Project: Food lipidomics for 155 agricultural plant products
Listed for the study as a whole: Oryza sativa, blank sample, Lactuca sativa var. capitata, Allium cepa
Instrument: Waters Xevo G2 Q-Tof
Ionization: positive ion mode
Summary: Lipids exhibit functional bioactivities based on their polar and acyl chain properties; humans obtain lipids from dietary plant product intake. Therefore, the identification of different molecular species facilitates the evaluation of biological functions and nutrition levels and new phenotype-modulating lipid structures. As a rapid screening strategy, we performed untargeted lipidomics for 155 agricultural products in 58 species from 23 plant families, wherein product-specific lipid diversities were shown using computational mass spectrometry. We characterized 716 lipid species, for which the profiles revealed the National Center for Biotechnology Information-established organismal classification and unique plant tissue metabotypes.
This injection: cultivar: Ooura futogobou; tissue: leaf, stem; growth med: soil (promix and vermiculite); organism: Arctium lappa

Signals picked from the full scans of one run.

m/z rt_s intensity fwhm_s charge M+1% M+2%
997.6231 211 7.7e2 13 - - -
813.5585 213 6.8e2 6 - - -
752.5199 216 5.0e2 15 - - -
739.4896 218 8.1e2 13 - - -
714.4921 220 5.4e2 17 - - -
571.4443 222 1.4e3 11 - - -
190.9589 222 7.4e2 11 - - -
412.2822 222 3.0e2 17 - - -
846.5863 224 1.1e3 11 - - -
405.2690 226 3.9e2 17 - - -
1515.0724 231 1.1e3 15 - - -
1502.0412 233 1.3e3 8 - - -
1490.0315 233 1.0e3 9 - - -
569.4355 233 9.2e2 9 - - -
188.9590 235 1.0e3 9 - - -
787.5812 242 1.3e3 9 - - -
1521.0661 242 7.1e2 11 - - -
713.5015 244 1.4e3 17 - - -
604.5451 244 9.7e2 8 - - -
782.8146 244 6.3e2 20 - - -
903.5606 246 9.6e2 15 1 64 -
691.5029 246 8.3e2 11 - - -
793.5766 246 5.2e2 17 - - -
1486.0798 248 3.3e2 13 - - -
761.4811 250 6.8e2 13 - - -
1507.0429 250 6.5e2 22 - - -
817.6457 252 1.1e3 12 - - -
680.5272 252 7.1e2 9 - - -
850.5986 252 6.0e2 21 - - -
1455.0430 252 2.9e2 11 - - -
556.5283 254 1.4e3 19 - - -
1508.1016 254 4.5e2 11 - - -
171.1520 254 3.4e2 24 - - -
1566.1609 257 1.3e3 15 - - -
907.5486 257 4.8e2 19 - - -
1499.1133 259 9.4e2 9 - - -
688.4924 259 9.2e2 17 - - -
806.5776 261 1.3e3 15 - - -
779.5453 261 9.4e2 19 - - -
712.4902 261 9.0e2 23 - - -
868.6267 261 4.3e2 27 - - -
731.5532 263 1.3e3 19 - - -
812.5829 263 7.1e2 21 - - -
814.6333 265 1.3e3 15 - - -
815.5662 265 7.4e2 15 - - -
921.5656 265 6.6e2 30 - - -
965.5651 267 7.4e2 12 - - -
762.4539 267 3.3e2 6 - - -
885.5436 269 1.2e3 15 - - -
760.4468 269 1.1e3 16 - - -
764.6099 271 1.1e3 13 - - -
868.6404 271 6.0e2 15 - - -
716.5141 273 1.2e3 13 - - -
814.5669 273 8.9e2 20 - - -
533.4948 273 6.4e2 12 - - -
818.6372 275 1.2e3 9 - - -
149.0243 275 5.9e2 7 - - -
1545.1645 275 4.1e2 8 - - -
761.7137 275 3.9e2 10 - - -
184.0757 277 4.2e2 11 - - -
446.3710 277 4.0e2 15 - - -
391.2825 279 1.2e3 19 - - -
967.5616 281 1.1e3 17 - - -
815.6281 281 1.1e3 17 - - -
779.5741 281 5.3e2 4 - - -
575.5122 282 5.9e2 23 - - -
434.8245 282 3.6e2 6 - - -
697.4858 283 3.2e2 18 - - -
571.4533 283 2.8e2 6 - - -
792.5422 285 4.2e2 15 - - -
692.5170 285 3.8e2 17 - - -
906.4989 286 8.6e2 11 - - -
887.5314 286 5.0e2 19 - - -
796.5821 286 4.2e2 10 - - -
554.4414 286 3.0e2 23 - - -
313.2715 288 1.1e3 12 - - -
805.5769 288 8.4e2 7 - - -
613.4779 288 7.7e2 12 - - -
622.5406 288 6.0e2 11 - - -
845.6728 288 5.3e2 12 - - -
431.3807 288 4.2e2 19 - - -
171.1518 288 3.5e2 16 - - -
337.2804 290 9.1e2 13 - - -
844.6258 290 6.1e2 17 - - -
571.4630 290 4.9e2 11 - - -
149.0210 290 4.5e2 13 - - -
392.2881 290 3.0e2 10 - - -
568.5199 290 3.0e2 14 - - -
714.5041 293 1.3e3 36 - - -
552.4323 293 6.4e2 16 - - -
817.5756 293 5.9e2 13 - - -
748.5845 293 4.4e2 10 - - -
691.5057 293 3.5e2 20 - - -
697.4737 293 3.2e2 18 - - -
567.4185 295 6.0e2 13 - - -
712.4974 295 4.7e2 11 - - -
718.5360 295 3.7e2 14 - - -
559.5156 295 3.2e2 16 - - -
936.5381 295 3.1e2 14 - - -
475.4162 295 3.0e2 13 - - -
949.5849 296 1.2e3 4 1 71 -
1444.9951 296 1.1e3 5 - - -
188.9579 296 8.5e2 54 - - -
170.1283 296 6.3e2 42 - - -
801.6134 296 5.1e2 6 - - -
549.4903 296 4.8e2 24 - - -
690.5268 298 7.6e2 6 - - -
139.1226 298 4.1e2 13 - - -
430.3789 299 1.3e3 7 - - -
550.4894 299 7.0e2 4 - - -
545.5084 299 5.3e2 10 - - -
584.5237 299 3.0e2 10 - - -
544.5098 300 9.1e2 3 - - -
149.0253 300 5.3e2 23 - - -
599.4500 300 4.3e2 10 - - -
913.5291 300 3.2e2 7 - - -
469.4027 300 6.1e2 7 - - -
623.5415 300 4.1e2 6 - - -
792.5730 300 3.2e2 15 - - -
391.2858 301 1.2e3 26 - - -
887.5658 301 8.0e2 11 - - -
842.6094 301 5.7e2 9 - - -
431.3744 301 3.2e2 9 - - -
852.6586 302 1.1e3 6 1 42 -
810.5831 302 8.7e2 6 1 44 -
757.5655 302 8.6e2 11 - - -
857.6996 302 8.4e2 6 - - -
481.4576 302 7.9e2 9 - - -
842.5819 302 6.7e2 18 - - -
561.5238 302 4.1e2 11 - - -
792.5534 302 2.8e2 16 - - -
798.6057 304 1.4e3 8 - - -
904.5637 304 1.3e3 8 1 27 -
856.7014 304 7.6e2 11 - - -
594.4648 304 5.1e2 8 - - -
581.5016 304 3.5e2 9 - - -
569.4391 306 1.0e3 10 - - -
680.5787 306 8.1e2 6 - - -
448.8378 306 6.7e2 6 2 68 -
924.5143 306 6.6e2 9 - - -
167.0334 306 4.8e2 15 - - -
593.4594 306 4.2e2 9 - - -
918.5846 306 3.5e2 11 - - -
808.5365 306 3.3e2 9 - - -
888.5756 307 1.2e3 10 - - -
624.5634 307 9.5e2 9 - - -
147.9266 307 7.7e2 7 - - -
190.9589 307 7.5e2 61 - - -
170.1307 307 4.8e2 9 - - -
578.5226 307 4.5e2 11 - - -
595.5035 307 4.2e2 10 - - -
924.5495 307 4.2e2 13 - - -
713.4955 307 3.4e2 13 - - -
505.4253 307 3.3e2 9 - - -
826.6508 308 8.2e2 9 - - -
840.6332 308 4.8e2 7 - - -
601.5142 309 1.3e3 8 1 46 -
844.6027 309 1.2e3 13 - - -
865.5202 309 4.8e2 8 - - -
1463.9834 312 7.1e2 8 - - -
896.6716 312 6.7e2 14 - - -
680.6136 312 5.3e2 10 - - -
896.1845 312 2.9e2 8 - - -
895.2992 313 5.2e2 5 - - -
954.6008 313 4.4e2 6 - - -
895.6957 314 1.3e3 6 - - -
893.7702 314 1.2e3 7 - - -
894.2555 314 7.8e2 8 - - -
895.1632 314 4.8e2 8 - - -
894.7243 315 9.6e2 10 - - -
1339.7996 315 7.6e2 6 - - -
615.2485 315 6.7e2 6 - - -
894.3042 316 9.3e2 8 - - -
910.5354 316 7.5e2 9 1 44 -
896.7410 316 7.5e2 7 - - -
981.5346 316 6.3e2 8 1 78 -
550.4107 316 3.2e2 5 - - -
568.4130 317 6.9e2 11 - - -
587.5398 317 3.1e2 11 - - -
799.6108 319 1.0e3 8 - - -
568.4236 319 9.9e2 10 - - -
940.5525 319 5.1e2 11 - - -
925.5288 319 4.4e2 9 - - -
761.5927 321 1.2e3 10 - - -
391.2740 321 9.0e2 15 - - -
690.5009 321 8.9e2 8 - - -
798.5859 321 8.4e2 12 - - -
952.5377 321 5.6e2 12 - - -
870.7113 321 5.2e2 10 - - -
867.6759 321 3.9e2 7 - - -
931.5900 322 8.9e2 8 - - -
684.2023 322 8.4e2 6 - - -
747.6123 322 6.6e2 10 - - -
149.0244 322 6.3e2 27 - - -
866.6611 322 4.9e2 21 - - -
713.4947 322 4.3e2 13 - - -
538.5091 322 3.9e2 22 - - -
313.2754 323 1.4e3 6 - - -
147.9320 323 1.1e3 83 - - -
855.6601 323 8.6e2 5 - - -
617.5088 323 5.5e2 6 - - -
654.5914 323 5.5e2 12 - - -
850.6700 323 3.9e2 8 - - -
788.5908 325 1.2e3 11 - - -
844.6019 325 1.1e3 17 - - -
170.1281 325 1.0e3 8 - - -
461.4379 325 8.1e2 7 - - -
188.9596 325 7.4e2 17 - - -
507.4754 325 7.4e2 11 - - -
688.4940 325 3.8e2 9 - - -
593.5334 326 1.0e3 11 - - -
716.5201 326 6.1e2 7 - - -
339.2889 326 5.3e2 8 - - -
993.7593 326 4.7e2 7 - - -
858.6206 326 4.4e2 13 - - -
503.4479 326 3.5e2 10 - - -
488.4855 327 1.2e3 7 - - -
597.4297 327 9.4e2 13 - - -
665.6272 327 9.3e2 5 - - -
789.6066 327 9.0e2 13 - - -
149.9336 327 6.5e2 11 - - -
694.6419 327 4.6e2 5 - - -
598.4436 327 4.0e2 6 - - -
598.5564 328 1.4e3 4 - - -
868.5558 328 1.3e3 7 - - -
766.6465 328 1.2e3 7 - - -
569.4380 328 1.2e3 7 - - -
594.5409 328 1.0e3 4 - - -
816.6424 328 8.6e2 7 - - -
748.6110 328 7.8e2 5 - - -
177.1652 328 5.5e2 4 - - -
845.6065 328 4.8e2 13 - - -
570.4236 328 4.0e2 7 - - -
696.6421 329 8.9e2 7 1 49 -
712.4891 329 7.9e2 18 - - -
481.4551 329 7.0e2 21 - - -
190.9544 329 6.9e2 20 - - -
580.5438 329 5.7e2 9 - - -
1020.7433 329 4.5e2 5 - - -
874.6005 329 4.1e2 13 - - -
812.6395 330 1.2e3 15 - - -
491.4419 330 1.1e3 9 - - -
813.6305 330 7.7e2 5 - - -
952.6358 330 6.2e2 9 - - -
537.4885 330 3.5e2 10 - - -
695.4627 330 3.0e2 15 - - -
812.6091 332 1.4e3 11 - - -
341.3027 332 6.7e2 7 - - -
170.1314 332 5.1e2 8 - - -
533.4541 332 4.1e2 10 - - -
907.5226 334 7.9e2 23 - - -
149.0206 334 5.5e2 12 - - -
681.6192 334 5.4e2 8 - - -
691.5031 334 4.6e2 27 - - -
550.4183 336 1.4e3 4 - - -
714.5079 336 1.2e3 20 1 48 37
643.5249 336 5.9e2 8 - - -
568.4205 336 5.0e2 17 - - -
680.6193 336 3.7e2 11 - - -
497.4718 337 1.1e3 15 - - -
1533.1558 337 8.4e2 6 - - -
190.9580 337 8.4e2 10 - - -
908.5312 337 7.7e2 9 - - -
907.5130 337 7.0e2 13 - - -
870.6129 337 6.0e2 14 - - -
955.6173 337 4.4e2 12 - - -
992.5971 337 4.0e2 15 - - -
1192.8360 337 3.9e2 5 - - -
781.5585 338 7.6e2 26 - - -
527.5135 338 6.6e2 11 - - -
395.3677 338 4.7e2 4 - - -
860.6637 338 4.1e2 9 - - -
397.3814 340 1.1e3 7 - - -
690.4991 340 1.1e3 16 - - -
761.5879 340 9.4e2 18 - - -
1577.1714 340 8.7e2 5 - - -
788.6084 340 7.7e2 9 - - -
875.6181 340 7.2e2 4 - - -
688.4921 340 5.0e2 8 - - -
510.4854 340 4.0e2 10 - - -
873.5602 341 1.4e3 9 - - -
509.4942 341 8.4e2 14 - - -
555.4495 341 6.4e2 6 - - -
169.1339 341 5.5e2 11 - - -
709.6487 341 4.7e2 9 - - -
1044.7762 341 4.0e2 14 - - -
207.1575 341 4.0e2 15 - - -
129.1009 341 3.1e2 9 - - -
783.5579 342 1.3e3 16 - - -
740.6875 342 1.1e3 6 1 69 -
704.6179 342 1.1e3 6 - - -
769.7016 342 4.3e2 4 - - -
569.4255 342 4.1e2 11 - - -
392.2913 342 3.5e2 8 - - -
945.5488 342 3.5e2 8 1 53 -
995.7801 343 1.3e3 6 1 52 -
991.6296 343 3.9e2 8 - - -
780.5397 344 1.3e3 11 - - -
798.6359 344 3.7e2 5 - - -
712.6744 344 2.9e2 6 - - -
788.5821 344 2.9e2 8 - - -
756.5543 345 1.3e3 23 1 56 -
1004.7713 345 7.6e2 9 1 54 -
841.6626 345 7.1e2 8 - - -
1000.7402 345 4.2e2 9 - - -
845.6071 345 4.2e2 9 - - -
899.7293 345 3.9e2 7 - - -
1021.7867 345 3.8e2 5 - - -
804.6817 345 3.1e2 7 - - -
689.4953 345 3.0e2 15 - - -
840.6438 346 1.1e3 7 - - -
1046.7931 346 6.6e2 10 - - -
787.6072 346 6.1e2 14 - - -
139.1239 346 3.2e2 20 - - -
785.5834 348 8.7e2 11 - - -
1026.7816 348 6.5e2 8 - - -
845.6952 348 5.2e2 7 - - -
821.5893 348 5.0e2 5 - - -
505.4658 349 6.5e2 7 - - -
904.5777 349 6.2e2 5 - - -
575.4931 349 4.9e2 6 1 52 -
905.5625 349 3.1e2 4 - - -
190.9560 350 7.3e2 6 - - -
761.5824 350 6.6e2 9 - - -
149.0268 350 5.7e2 7 - - -
860.6271 350 4.3e2 6 - - -
1094.8119 350 3.2e2 9 - - -
844.5888 350 6.4e2 26 - - -
1058.7421 350 6.1e2 9 - - -
959.6242 350 4.5e2 4 - - -
463.4526 351 1.0e3 4 - - -
868.5892 351 6.1e2 5 - - -
706.6261 351 6.1e2 5 - - -
171.1483 351 5.0e2 11 - - -
614.5704 351 4.8e2 8 - - -
935.5952 351 4.2e2 8 - - -
1027.7765 351 3.0e2 5 - - -
792.5496 352 7.4e2 3 - - -
536.5180 352 7.2e2 11 - - -
804.6059 352 6.6e2 4 - - -
682.6241 352 6.3e2 5 - - -
169.1299 352 5.8e2 10 - - -
622.5887 352 4.3e2 8 - - -
886.5419 352 3.8e2 7 - - -
566.5139 353 1.2e3 9 - - -
1000.7577 353 3.0e2 13 - - -
582.5424 354 1.1e3 10 - - -
395.3671 354 9.5e2 5 - - -
493.4570 354 6.2e2 12 - - -
886.5177 354 4.4e2 9 2 71 -
896.5568 354 3.6e2 9 - - -
550.4945 354 3.5e2 4 - - -
813.6300 355 4.1e2 12 - - -
801.6620 355 3.5e2 6 - - -
391.2822 356 1.2e3 28 1 26 -
549.4825 356 9.5e2 8 - - -
945.5607 356 6.9e2 6 - - -
778.5325 356 4.1e2 12 - - -
1002.7572 356 3.5e2 7 - - -
882.7176 356 3.2e2 6 - - -
816.6777 356 3.0e2 9 - - -
908.5318 356 3.0e2 32 - - -
575.5091 358 7.6e2 34 - - -
947.5721 358 6.6e2 4 - - -
611.4800 358 4.6e2 14 - - -
780.5235 358 4.6e2 19 - - -
801.6264 358 3.9e2 8 - - -
855.6695 358 3.9e2 9 - - -
584.5279 358 3.1e2 9 - - -
840.6625 359 1.2e3 9 - - -
980.7670 359 9.0e2 8 - - -
717.5292 359 3.7e2 11 - - -
612.5527 360 1.4e3 7 - - -
714.4991 360 1.3e3 26 - - -
764.6360 360 1.0e3 16 - - -
787.5985 360 8.7e2 24 - - -
516.5052 360 8.6e2 13 - - -
810.6575 360 7.6e2 11 - - -
411.7841 360 5.6e2 21 - - -
783.5426 360 3.3e2 9 - - -
713.5077 360 3.2e2 15 - - -
577.5146 360 3.1e2 11 - - -
854.6725 362 7.9e2 14 - - -
1003.7700 362 5.7e2 12 - - -
401.2847 362 5.0e2 15 - - -
855.6528 362 4.6e2 15 - - -
692.5077 362 3.6e2 17 - - -
673.4808 362 3.0e2 22 - - -
785.6537 364 8.4e2 13 - - -
188.9633 364 5.5e2 32 - - -
750.6175 364 4.8e2 20 - - -
871.2291 366 1.1e3 9 1 45 -
872.1369 366 5.4e2 13 - - -
1029.7609 366 2.8e2 13 - - -
845.7021 368 1.2e3 15 - - -
872.3249 368 1.0e3 11 - - -
873.3795 368 8.9e2 7 - - -
798.6632 369 9.4e2 9 - - -
715.5102 369 7.6e2 33 - - -
571.4499 369 5.4e2 15 - - -
